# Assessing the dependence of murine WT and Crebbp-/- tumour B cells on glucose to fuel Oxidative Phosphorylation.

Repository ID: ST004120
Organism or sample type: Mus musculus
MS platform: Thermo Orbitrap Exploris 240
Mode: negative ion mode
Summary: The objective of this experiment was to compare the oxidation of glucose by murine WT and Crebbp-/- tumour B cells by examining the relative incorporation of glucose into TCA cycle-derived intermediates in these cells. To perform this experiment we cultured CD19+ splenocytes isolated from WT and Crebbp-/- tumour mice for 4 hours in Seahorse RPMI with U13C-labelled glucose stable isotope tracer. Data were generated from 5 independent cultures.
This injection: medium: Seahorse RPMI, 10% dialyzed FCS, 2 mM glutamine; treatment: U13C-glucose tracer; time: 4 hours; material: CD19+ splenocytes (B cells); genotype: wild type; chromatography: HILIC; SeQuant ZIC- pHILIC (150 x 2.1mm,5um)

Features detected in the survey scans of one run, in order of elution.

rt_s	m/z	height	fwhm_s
898	609.788	7.6e4	7
898	333.899	7.4e4	9
898	670.755	7.3e4	8
898	429.847	6.8e4	7
898	576.802	6.8e4	9
898	495.834	6.2e4	6
898	458.826	5.7e4	8
898	515.831	5.6e4	7
899	73.030	4.2e5	61
899	641.776	1.1e5	6
899	485.838	9.9e4	5
899	556.806	9.6e4	7
899	523.820	9.6e4	9
899	503.824	9.5e4	7
899	588.794	8.6e4	10
899	662.771	8.6e4	12
899	449.843	8.0e4	8
899	694.759	7.8e4	10
899	386.881	7.6e4	7
899	452.853	7.6e4	12
899	538.821	7.3e4	10
899	419.866	7.1e4	6
899	630.785	6.8e4	7
899	747.740	6.7e4	7
899	124.040	5.9e4	290
899	608.789	5.9e4	6
899	115.004	5.9e4	8
899	462.849	5.7e4	7
899	682.766	5.5e4	6
899	768.735	5.3e4	6
899	860.701	4.9e4	6
899	417.862	4.6e4	6
899	840.699	4.4e4	7
899	568.814	4.3e4	6
899	853.704	4.3e4	8
899	567.801	4.1e4	7
899	640.779	3.8e4	6
900	91.022	5.9e5	12
900	93.001	1.2e5	599
900	505.835	9.7e4	7
900	644.785	9.1e4	5
900	375.869	8.3e4	7
900	165.058	7.3e4	40
900	715.753	6.8e4	7
900	366.884	6.7e4	7
900	661.772	6.2e4	6
900	439.863	5.9e4	6
900	620.783	5.7e4	7
900	673.765	5.4e4	8
900	693.761	5.4e4	6
900	726.748	5.4e4	9
900	800.725	5.4e4	6
900	697.767	5.1e4	5
900	821.717	4.6e4	4
900	527.830	4.2e4	5
900	86.043	3.6e4	23
901	591.803	8.0e4	8
901	482.829	6.8e4	11
901	822.721	6.1e4	9
901	611.799	5.2e4	8
901	735.748	5.1e4	7
901	751.413	4.3e4	6
902	787.399	3.7e4	6
903	810.731	4.8e4	9
904	696.777	2.9e5	6
904	714.754	5.6e4	9
905	844.076	8.2e4	6
905	334.882	7.9e4	6
905	166.066	5.1e4	14
906	81.046	5.3e5	65
906	710.118	1.1e5	10
906	644.299	7.5e4	21
906	874.046	6.9e4	9
907	684.108	2.0e5	14
907	217.066	5.2e4	30
908	878.209	1.7e5	8
908	795.416	1.6e5	18
908	810.070	1.5e5	21
908	845.724	1.4e5	8
908	291.895	1.1e5	18
908	692.782	8.8e4	13
908	808.755	8.5e4	7
909	176.976	5.8e5	6
909	746.755	3.1e5	12
909	780.762	3.1e5	15
909	124.002	2.5e5	18
909	739.427	2.2e5	13
909	711.433	2.1e5	11
909	800.769	1.8e5	6
909	838.391	1.7e5	14
909	420.864	1.6e5	13
909	860.715	1.5e5	18
909	708.272	1.3e5	10
909	648.118	1.3e5	15
909	485.854	1.2e5	13
909	162.989	8.4e4	13
909	163.963	6.8e5	14
909	164.964	5.9e5	6
909	739.258	2.7e5	11
909	294.894	2.5e5	13
909	788.089	2.5e5	14
909	782.076	2.4e5	7
909	789.738	2.3e5	7
909	760.094	2.2e5	7
909	754.417	2.2e5	15
909	683.774	2.2e5	16
909	768.083	2.1e5	11
909	717.446	1.9e5	5
909	825.394	1.8e5	10
909	226.929	1.7e5	14
909	141.981	1.5e5	5
909	74.962	1.3e5	17
909	725.107	1.3e5	14
909	478.858	1.0e5	4
909	789.779	8.6e4	21
909	352.945	8.6e4	12
910	91.022	6.0e5	14
910	613.298	4.6e5	16
910	643.797	4.5e5	12
910	838.056	4.5e5	18
910	767.413	4.3e5	22
910	162.956	4.1e5	8
910	162.965	4.0e5	6
910	686.276	3.7e5	9
910	719.263	3.6e5	15
910	185.971	3.5e5	14
910	632.806	2.9e5	10
910	167.961	2.7e5	14
910	190.955	2.2e5	14
910	303.909	2.2e5	8
910	676.112	2.0e5	12
910	142.982	1.8e5	14
910	246.898	1.7e5	9
910	399.884	1.4e5	8
910	454.352	1.4e5	7
910	830.737	1.4e5	21
910	694.806	1.4e5	11
910	73.976	1.4e5	13
910	164.978	1.3e5	14
910	814.236	1.3e5	15
910	468.855	1.3e5	5
910	816.083	1.1e5	20
910	454.876	1.1e5	11
910	402.883	1.1e5	9
910	332.901	1.0e5	19
910	110.215	8.2e4	8
910	867.219	7.9e4	8
911	73.030	5.5e5	87
911	568.832	4.9e5	7
911	666.280	4.6e5	13
911	758.753	4.4e5	10
911	769.770	3.6e5	13
911	431.868	3.5e5	5
911	579.823	3.2e5	5
911	674.797	3.2e5	13
911	663.806	3.0e5	6
911	115.001	2.9e5	16
911	91.637	2.9e5	11
911	738.113	2.8e5	8
911	855.725	2.8e5	19
911	182.989	2.7e5	13
911	727.779	2.6e5	13
911	462.868	2.3e5	11
911	702.791	2.2e5	16
911	100.218	2.0e5	6
911	610.823	1.9e5	8
911	864.717	1.9e5	10
911	83.724	1.9e5	8
911	180.926	1.9e5	15
911	362.891	1.7e5	11
911	473.859	1.7e5	8
911	168.962	1.7e5	16
911	705.797	1.6e5	13
911	652.815	1.6e5	9
911	73.726	1.5e5	10
911	495.841	1.5e5	8
911	286.891	1.4e5	12
911	602.307	1.3e5	13
911	326.930	1.3e5	7
911	682.124	1.2e5	9
911	71.014	1.1e5	37
911	522.863	9.4e4	7
911	438.865	9.1e4	10
911	81.991	8.9e4	7
911	829.419	8.5e4	16
911	728.281	8.2e4	9
911	486.855	7.7e4	5
911	801.428	7.0e4	17
912	480.853	7.0e5	11
912	295.405	6.9e5	9
912	164.964	6.3e5	7
912	270.942	5.1e5	12
912	242.948	5.1e5	12
912	749.761	4.8e5	18
912	707.770	4.7e5	17
912	310.935	4.3e5	12
912	877.707	4.3e5	22
912	389.877	4.1e5	9
912	376.907	4.1e5	11
912	633.294	3.4e5	14
